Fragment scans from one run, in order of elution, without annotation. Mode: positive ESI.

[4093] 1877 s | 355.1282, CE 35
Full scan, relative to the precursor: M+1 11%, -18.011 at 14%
183.103 | 3
313.887 | 4
326.385 | 3
337.126 | 100

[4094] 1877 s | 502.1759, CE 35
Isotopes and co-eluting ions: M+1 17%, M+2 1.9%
170.974 | 2
212.951 | 5
230.930 | 22
248.907 | 21
291.070 | 17
291.864 | 10
302.885 | 7
320.669 | 10
321.975 | 9
327.062 | 7
330.957 | 4
335.342 | 4
341.232 | 7
349.325 | 3
371.381 | 13
375.120 | 3
389.015 | 12
390.024 | 9
406.931 | 70
408.128 | 12
421.482 | 3
422.348 | 3
424.858 | 100
425.884 | 36
457.332 | 3
459.245 | 4
485.305 | 30
490.800 | 4

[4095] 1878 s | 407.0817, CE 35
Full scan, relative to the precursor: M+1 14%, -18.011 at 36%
125.064 | 3
126.855 | 13
144.864 | 9
155.886 | 3
181.201 | 3
229.077 | 3
231.222 | 8
240.099 | 6
247.158 | 3
266.997 | 8
273.115 | 33
275.006 | 3
288.051 | 3
288.729 | 4
316.848 | 5
320.956 | 4
329.019 | 3
333.264 | 4
348.153 | 6
353.023 | 4
361.100 | 43
371.130 | 43
374.248 | 7
389.275 | 100
390.407 | 4
398.250 | 9

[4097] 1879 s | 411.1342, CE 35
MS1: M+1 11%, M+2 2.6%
177.060 | 5
245.006 | 3
263.062 | 17
281.044 | 100
367.327 | 2
393.109 | 5

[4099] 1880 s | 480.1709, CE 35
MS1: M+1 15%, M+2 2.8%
216.961 | 9
227.183 | 13
233.036 | 7
301.044 | 9
317.077 | 17
331.140 | 34
332.956 | 9
349.278 | 64
350.240 | 92
361.831 | 8
400.844 | 13
404.362 | 24
405.252 | 11
408.082 | 11
427.433 | 10
437.262 | 12
444.450 | 31
461.327 | 100
462.243 | 41

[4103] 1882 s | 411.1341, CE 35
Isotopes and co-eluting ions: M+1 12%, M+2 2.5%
177.077 | 5
263.005 | 15
280.264 | 6
281.091 | 100
393.323 | 2

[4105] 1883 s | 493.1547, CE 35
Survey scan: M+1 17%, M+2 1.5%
169.073 | 17
183.108 | 6
219.068 | 12
230.851 | 16
247.118 | 64
275.219 | 6
311.355 | 22
312.321 | 8
313.198 | 41
317.212 | 15
327.222 | 20
331.068 | 47
345.102 | 10
354.910 | 8
361.369 | 24
363.426 | 8
371.262 | 5
407.151 | 7
413.981 | 8
435.488 | 12
447.266 | 26
449.304 | 100
457.123 | 8
463.414 | 6
469.505 | 9
474.268 | 11
475.354 | 65
484.327 | 11

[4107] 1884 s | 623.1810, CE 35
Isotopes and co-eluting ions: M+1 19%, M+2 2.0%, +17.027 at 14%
216.221 | 17
247.177 | 12
289.218 | 20
357.083 | 13
371.022 | 25
389.439 | 17
411.297 | 20
419.456 | 35
420.071 | 20
446.919 | 13
475.160 | 43
493.208 | 87
533.460 | 13
546.991 | 11
576.236 | 29
584.802 | 22
585.496 | 12
587.216 | 26
605.234 | 100

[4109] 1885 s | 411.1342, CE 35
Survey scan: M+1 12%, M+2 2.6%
177.078 | 6
245.022 | 3
263.034 | 14
281.038 | 100
393.126 | 2

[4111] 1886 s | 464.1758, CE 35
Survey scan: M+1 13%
149.981 | 10
169.035 | 4
177.055 | 9
197.168 | 3
215.028 | 7
215.860 | 3
218.990 | 22
231.247 | 6
241.169 | 5
247.083 | 4
249.041 | 29
261.129 | 11
279.223 | 12
294.935 | 25
311.955 | 14
314.304 | 14
315.002 | 30
329.160 | 100
330.174 | 27
332.212 | 9
333.343 | 3
342.150 | 4
383.432 | 5
390.325 | 5
395.859 | 3
399.887 | 7
436.473 | 3
446.253 | 9

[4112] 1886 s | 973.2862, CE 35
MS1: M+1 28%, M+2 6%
277.120 | 2
339.114 | 44
357.379 | 3
393.110 | 18
468.464 | 7
469.162 | 69
487.134 | 62
505.590 | 2
611.666 | 2
631.154 | 5
649.179 | 26
681.130 | 11
775.641 | 3
793.434 | 2
810.035 | 4
811.217 | 100
842.680 | 4
843.302 | 36
897.220 | 11
955.263 | 34

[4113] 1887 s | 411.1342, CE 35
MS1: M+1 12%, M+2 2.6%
177.090 | 5
178.072 | 2
263.000 | 12
264.010 | 6
281.066 | 100
282.076 | 44

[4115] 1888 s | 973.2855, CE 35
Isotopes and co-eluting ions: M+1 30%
321.251 | 3
339.205 | 35
357.131 | 3
375.059 | 4
393.006 | 2
451.283 | 4
468.023 | 4
469.191 | 75
487.216 | 46
501.050 | 2
529.208 | 2
630.076 | 3
631.204 | 9
649.164 | 22
681.256 | 13
775.175 | 3
792.986 | 9
793.595 | 7
810.366 | 17
811.264 | 100
825.220 | 3
843.181 | 25
897.461 | 11
954.809 | 7
955.416 | 15

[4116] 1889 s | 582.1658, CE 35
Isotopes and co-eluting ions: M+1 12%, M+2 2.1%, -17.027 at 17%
165.027 | 7
188.943 | 13
203.109 | 3
207.080 | 37
231.002 | 46
249.108 | 73
260.976 | 4
267.098 | 3
272.974 | 4
285.117 | 3
305.098 | 6
317.137 | 6
323.253 | 3
335.107 | 13
353.109 | 100
358.726 | 3
371.062 | 8
388.186 | 9
389.047 | 54
405.413 | 4
406.161 | 6
406.943 | 34
425.041 | 8
442.201 | 14
537.296 | 3
546.739 | 5
563.305 | 13
564.392 | 3

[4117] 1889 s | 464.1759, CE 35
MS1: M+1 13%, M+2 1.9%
149.906 | 4
177.041 | 9
197.068 | 4
214.877 | 3
216.242 | 4
249.125 | 14
250.091 | 2
259.036 | 9
259.996 | 3
261.132 | 14
266.966 | 3
279.014 | 5
295.162 | 12
311.317 | 7
312.214 | 11
314.914 | 22
329.201 | 100
330.197 | 25
332.081 | 10
347.290 | 7
411.127 | 2
426.413 | 2
445.306 | 17
446.207 | 12
455.066 | 9

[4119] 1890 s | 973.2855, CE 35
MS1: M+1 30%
300.935 | 3
321.115 | 9
339.277 | 32
340.211 | 7
432.358 | 3
469.236 | 73
470.337 | 21
487.044 | 39
488.188 | 19
518.827 | 6
553.107 | 3
631.135 | 10
649.274 | 27
650.292 | 8
681.172 | 26
682.082 | 8
735.684 | 4
756.897 | 3
776.345 | 6
793.318 | 11
794.385 | 4
811.158 | 100
812.211 | 84
843.236 | 37
844.165 | 16
938.311 | 3
955.354 | 14
956.375 | 31

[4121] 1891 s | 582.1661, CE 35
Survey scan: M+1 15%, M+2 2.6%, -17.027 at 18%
165.004 | 8
188.927 | 18
203.191 | 4
207.103 | 37
230.912 | 44
249.120 | 68
260.833 | 6
272.955 | 4
303.047 | 2
305.039 | 3
317.070 | 7
323.080 | 8
335.041 | 18
347.104 | 4
353.088 | 100
371.057 | 8
382.925 | 3
389.019 | 45
405.804 | 6
406.899 | 28
419.265 | 2
425.044 | 6
442.063 | 16
449.316 | 3
563.373 | 3

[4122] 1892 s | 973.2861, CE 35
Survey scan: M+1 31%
303.162 | 2
339.069 | 37
375.163 | 3
393.101 | 10
451.154 | 6
468.682 | 28
469.325 | 52
486.271 | 5
487.167 | 37
519.341 | 2
631.236 | 13
649.123 | 37
680.929 | 4
739.215 | 3
757.193 | 2
793.252 | 14
810.382 | 16
811.232 | 100
843.173 | 31
853.462 | 3
897.490 | 4
901.393 | 4
937.165 | 3
955.232 | 28

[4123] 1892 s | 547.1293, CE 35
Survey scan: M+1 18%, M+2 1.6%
185.197 | 14
210.875 | 12
248.921 | 12
280.950 | 11
334.914 | 23
352.272 | 15
361.140 | 13
367.399 | 10
371.084 | 37
384.241 | 25
394.950 | 15
412.869 | 13
417.254 | 30
435.690 | 27
459.288 | 29
466.495 | 12
473.339 | 28
484.417 | 17
501.225 | 70
502.894 | 17
509.344 | 13
511.326 | 30
516.796 | 13
524.799 | 19
528.871 | 100
529.524 | 34
536.911 | 12
540.020 | 12

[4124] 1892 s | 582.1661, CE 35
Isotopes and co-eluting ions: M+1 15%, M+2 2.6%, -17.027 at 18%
165.036 | 7
189.050 | 19
203.090 | 2
206.983 | 44
208.099 | 4
230.975 | 41
248.996 | 74
250.079 | 9
317.014 | 11
323.049 | 7
331.191 | 4
335.104 | 15
346.967 | 3
353.023 | 100
354.111 | 18
365.021 | 3
370.883 | 13
388.951 | 54
390.163 | 4
406.206 | 12
407.094 | 28
408.111 | 5
420.190 | 2
421.289 | 17
425.007 | 6
442.115 | 13
443.268 | 3
493.134 | 3

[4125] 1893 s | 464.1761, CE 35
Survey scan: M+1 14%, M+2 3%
177.119 | 3
197.212 | 4
215.011 | 8
218.990 | 5
249.203 | 12
258.218 | 3
258.886 | 5
260.923 | 4
301.239 | 3
313.975 | 2
314.900 | 8
329.191 | 100
330.262 | 34
332.144 | 2
404.450 | 2
430.652 | 4
445.326 | 5
457.800 | 4

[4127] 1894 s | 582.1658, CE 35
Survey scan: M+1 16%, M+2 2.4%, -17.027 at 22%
165.009 | 8
189.033 | 21
207.060 | 46
212.949 | 2
230.931 | 50
249.001 | 84
260.811 | 5
285.109 | 6
302.997 | 5
305.178 | 5
317.099 | 8
323.111 | 11
335.147 | 14
341.193 | 3
347.090 | 4
353.146 | 100
365.092 | 4
370.924 | 11
383.120 | 4
388.865 | 66
406.115 | 15
407.054 | 29
424.796 | 9
442.045 | 14
449.250 | 4
511.075 | 7
563.298 | 4
564.499 | 4

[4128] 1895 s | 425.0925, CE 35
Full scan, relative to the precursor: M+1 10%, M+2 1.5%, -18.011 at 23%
158.979 | 7
180.858 | 12
187.169 | 12
199.125 | 6
217.024 | 7
231.010 | 10
233.138 | 16
235.202 | 14
236.142 | 6
236.994 | 10
242.908 | 11
248.779 | 6
251.033 | 8
259.144 | 6
263.261 | 5
269.327 | 8
277.311 | 6
289.173 | 9
299.290 | 6
317.013 | 42
342.064 | 11
360.669 | 11
384.172 | 6
389.328 | 25
405.074 | 8
406.343 | 36
407.206 | 100
416.092 | 28

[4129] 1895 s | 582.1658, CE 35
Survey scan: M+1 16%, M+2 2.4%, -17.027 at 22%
164.964 | 5
189.031 | 14
207.024 | 34
230.966 | 37
232.029 | 3
248.989 | 67
250.109 | 8
302.854 | 4
305.001 | 3
317.054 | 9
322.961 | 6
331.273 | 5
335.038 | 15
341.013 | 4
347.016 | 3
352.983 | 100
354.050 | 13
371.041 | 10
383.115 | 3
388.182 | 4
388.912 | 40
390.080 | 5
406.322 | 9
407.094 | 26
421.192 | 21
424.911 | 7
442.143 | 12
443.241 | 4

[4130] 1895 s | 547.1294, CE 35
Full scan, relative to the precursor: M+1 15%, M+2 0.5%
231.078 | 12
233.214 | 15
249.063 | 10
269.131 | 8
313.277 | 8
335.236 | 6
347.346 | 8
365.152 | 9
378.080 | 13
384.465 | 17
385.175 | 64
388.021 | 8
395.145 | 6
397.463 | 9
409.377 | 5
441.193 | 12
467.415 | 6
493.245 | 21
501.287 | 42
505.466 | 26
510.917 | 10
527.443 | 10
529.073 | 100

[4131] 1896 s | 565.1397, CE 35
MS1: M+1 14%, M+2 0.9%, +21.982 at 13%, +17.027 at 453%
197.061 | 4
260.890 | 5
265.007 | 5
305.188 | 5
315.166 | 4
317.091 | 20
334.966 | 16
341.338 | 5
354.130 | 5
376.315 | 5
398.283 | 18
403.140 | 16
427.441 | 5
430.001 | 4
430.831 | 4
433.484 | 7
435.015 | 6
448.286 | 4
460.255 | 10
462.410 | 12
498.757 | 4
524.783 | 7
529.190 | 12
540.730 | 4
546.294 | 100
547.322 | 74
555.489 | 8
556.143 | 11

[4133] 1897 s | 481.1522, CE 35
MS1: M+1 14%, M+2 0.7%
332.176 | 10
333.181 | 100
350.197 | 4
351.199 | 30
462.261 | 4
463.184 | 21

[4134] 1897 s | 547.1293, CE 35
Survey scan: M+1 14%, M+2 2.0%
191.164 | 10
279.051 | 9
334.748 | 13
348.947 | 12
353.257 | 32
355.251 | 15
359.251 | 12
366.116 | 10
370.310 | 18
371.234 | 25
385.195 | 100
413.099 | 11
427.384 | 10
441.156 | 10
449.434 | 9
460.363 | 15
466.153 | 7
483.239 | 17
501.157 | 42
502.401 | 17
509.800 | 18
525.180 | 11
527.928 | 22
529.148 | 74
531.375 | 9

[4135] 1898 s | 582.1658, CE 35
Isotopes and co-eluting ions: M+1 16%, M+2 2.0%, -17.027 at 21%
165.002 | 9
188.922 | 22
206.984 | 41
230.917 | 42
231.927 | 4
248.985 | 66
250.081 | 8
255.047 | 4
285.091 | 4
299.158 | 5
317.062 | 10
323.044 | 7
331.107 | 16
335.112 | 16
353.057 | 100
354.094 | 16
364.988 | 6
371.142 | 8
388.439 | 8
389.065 | 47
390.124 | 6
406.290 | 14
407.055 | 30
421.272 | 34
424.934 | 12
442.210 | 15
493.185 | 6
564.869 | 8

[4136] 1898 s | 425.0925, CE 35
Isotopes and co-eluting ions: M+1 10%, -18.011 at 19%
181.056 | 21
199.121 | 19
205.099 | 6
217.031 | 71
217.834 | 11
221.182 | 7
226.879 | 6
233.078 | 14
244.888 | 10
251.074 | 24
255.137 | 4
280.181 | 7
303.076 | 13
317.338 | 22
328.301 | 5
333.084 | 8
339.730 | 8
349.075 | 6
360.695 | 16
361.382 | 6
365.234 | 6
379.122 | 18
389.097 | 28
402.743 | 8
407.108 | 100
410.778 | 14
412.886 | 7
416.107 | 43

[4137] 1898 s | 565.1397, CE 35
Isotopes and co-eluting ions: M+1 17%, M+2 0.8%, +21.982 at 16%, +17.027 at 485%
205.112 | 7
309.141 | 7
344.819 | 6
377.372 | 9
389.288 | 10
393.165 | 16
398.402 | 7
399.271 | 15
403.016 | 18
408.855 | 8
431.105 | 9
432.989 | 9
449.312 | 15
483.271 | 10
501.153 | 7
513.215 | 17
528.180 | 13
529.565 | 37
540.154 | 9
546.130 | 90
547.274 | 100
555.981 | 16

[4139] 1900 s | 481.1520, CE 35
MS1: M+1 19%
332.228 | 16
333.178 | 100
350.183 | 4
351.202 | 29
462.397 | 5
463.193 | 18

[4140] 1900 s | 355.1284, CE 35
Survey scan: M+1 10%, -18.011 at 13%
183.014 | 3
313.306 | 3
313.999 | 3
319.309 | 3
326.295 | 2
337.122 | 100

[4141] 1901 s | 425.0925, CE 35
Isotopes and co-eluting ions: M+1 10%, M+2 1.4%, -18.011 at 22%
181.024 | 46
181.926 | 10
199.069 | 28
217.049 | 100
233.197 | 7
263.137 | 6
276.004 | 8
277.137 | 14
291.218 | 16
293.094 | 6
294.323 | 8
313.315 | 6
317.165 | 39
319.377 | 9
335.179 | 22
353.163 | 12
361.146 | 8
366.162 | 6
371.134 | 10
379.235 | 16
387.379 | 10
389.131 | 19
392.779 | 8
394.107 | 11
405.924 | 20
407.253 | 80
411.969 | 16
416.371 | 81

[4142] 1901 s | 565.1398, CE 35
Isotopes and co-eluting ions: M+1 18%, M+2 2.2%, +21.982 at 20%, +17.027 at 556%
196.870 | 11
258.946 | 15
290.967 | 20
325.925 | 10
337.058 | 10
342.666 | 9
389.322 | 13
398.225 | 15
402.402 | 11
407.230 | 18
414.081 | 25
416.275 | 40
432.267 | 24
434.376 | 22
441.101 | 25
448.457 | 9
449.092 | 15
453.349 | 17
505.412 | 15
528.096 | 31
546.279 | 100
547.221 | 74

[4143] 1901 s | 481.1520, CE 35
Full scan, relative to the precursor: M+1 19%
333.146 | 100
334.139 | 38
351.089 | 28
352.130 | 9
463.176 | 17
464.186 | 11

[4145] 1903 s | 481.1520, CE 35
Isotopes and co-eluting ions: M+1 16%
332.162 | 12
333.153 | 100
350.278 | 3
351.189 | 26
462.261 | 4
463.243 | 18

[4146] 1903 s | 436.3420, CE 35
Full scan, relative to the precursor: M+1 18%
148.909 | 4
204.970 | 3
391.074 | 100
414.414 | 3
415.214 | 3
418.150 | 10
427.303 | 5

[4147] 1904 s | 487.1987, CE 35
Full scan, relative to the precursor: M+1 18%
251.219 | 7
339.223 | 5
381.319 | 49
399.079 | 100
399.970 | 2
469.199 | 4

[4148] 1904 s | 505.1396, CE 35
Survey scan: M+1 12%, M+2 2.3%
162.929 | 7
181.040 | 35
195.143 | 2
203.166 | 2
235.288 | 2
275.115 | 3
310.134 | 4
311.149 | 100
374.992 | 13
401.451 | 2
424.375 | 2
429.126 | 4
430.447 | 2
461.343 | 2
467.144 | 8
487.201 | 7

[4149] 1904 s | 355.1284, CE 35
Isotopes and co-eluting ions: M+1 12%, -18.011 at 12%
313.356 | 5
313.996 | 5
319.165 | 7
326.349 | 2
331.122 | 2
337.125 | 100

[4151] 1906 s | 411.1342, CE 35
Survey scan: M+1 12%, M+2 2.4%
177.054 | 5
244.938 | 2
263.074 | 15
281.037 | 100
393.270 | 3

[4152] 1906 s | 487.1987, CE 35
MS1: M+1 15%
251.167 | 9
339.174 | 3
381.266 | 42
399.055 | 100
400.014 | 3
469.381 | 3

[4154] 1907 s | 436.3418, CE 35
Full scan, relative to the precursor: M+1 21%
273.243 | 5
274.294 | 4
288.222 | 3
290.088 | 3
306.266 | 4
354.729 | 2
363.364 | 5
371.182 | 3
375.247 | 3
390.350 | 14
391.186 | 100
414.718 | 10
418.228 | 5
427.235 | 3

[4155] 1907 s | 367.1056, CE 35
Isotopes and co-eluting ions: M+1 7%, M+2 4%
112.978 | 2
158.860 | 13
177.030 | 29
204.984 | 84
245.100 | 44
277.116 | 3
331.179 | 14
349.132 | 100
358.084 | 6

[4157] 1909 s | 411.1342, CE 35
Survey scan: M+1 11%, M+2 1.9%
177.057 | 6
244.946 | 3
263.039 | 14
280.152 | 4
281.092 | 100
393.258 | 3

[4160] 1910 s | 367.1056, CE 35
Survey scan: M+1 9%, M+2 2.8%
104.923 | 2
131.025 | 4
158.851 | 25
176.924 | 20
204.911 | 100
245.115 | 57
263.123 | 2
271.177 | 3
284.809 | 3
321.252 | 6
331.218 | 23
349.283 | 88
358.299 | 2

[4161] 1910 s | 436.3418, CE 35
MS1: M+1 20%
273.274 | 7
274.184 | 16
289.301 | 3
302.191 | 2
307.203 | 6
374.057 | 3
391.104 | 100
393.188 | 3
395.079 | 2
418.207 | 7
427.116 | 5

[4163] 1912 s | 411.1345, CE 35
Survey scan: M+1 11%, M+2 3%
176.961 | 5
263.039 | 13
281.139 | 100
393.228 | 6

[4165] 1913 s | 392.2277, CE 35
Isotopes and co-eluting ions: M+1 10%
120.918 | 5
126.163 | 4
131.032 | 7
139.177 | 6
148.984 | 95
150.017 | 27
166.958 | 100
167.823 | 4
210.208 | 4
212.040 | 7
229.879 | 14
248.150 | 5
262.267 | 9
275.232 | 5
278.915 | 28
280.011 | 10
290.100 | 5
318.758 | 5
337.140 | 5
347.184 | 4
348.045 | 15
356.318 | 6
361.207 | 7
364.692 | 4
369.816 | 12
372.103 | 4
374.266 | 15
382.939 | 12

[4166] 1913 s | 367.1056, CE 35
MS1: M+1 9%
130.923 | 2
158.866 | 21
177.057 | 16
205.030 | 92
227.270 | 2
245.100 | 45
253.016 | 3
259.303 | 2
271.135 | 6
303.303 | 3
313.326 | 3
321.028 | 7
326.136 | 2
331.249 | 8
349.203 | 100

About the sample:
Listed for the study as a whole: Petroselinum crispum, blank sample
Acquired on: LTQ-FT (Thermo Fisher Scientific)
This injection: treatment: cultivation shelf grown, 15N labeled; organism: Petroselinum crispum; tissue: root; cultivar: Paramount
Study: LC-MS analysis of parsley
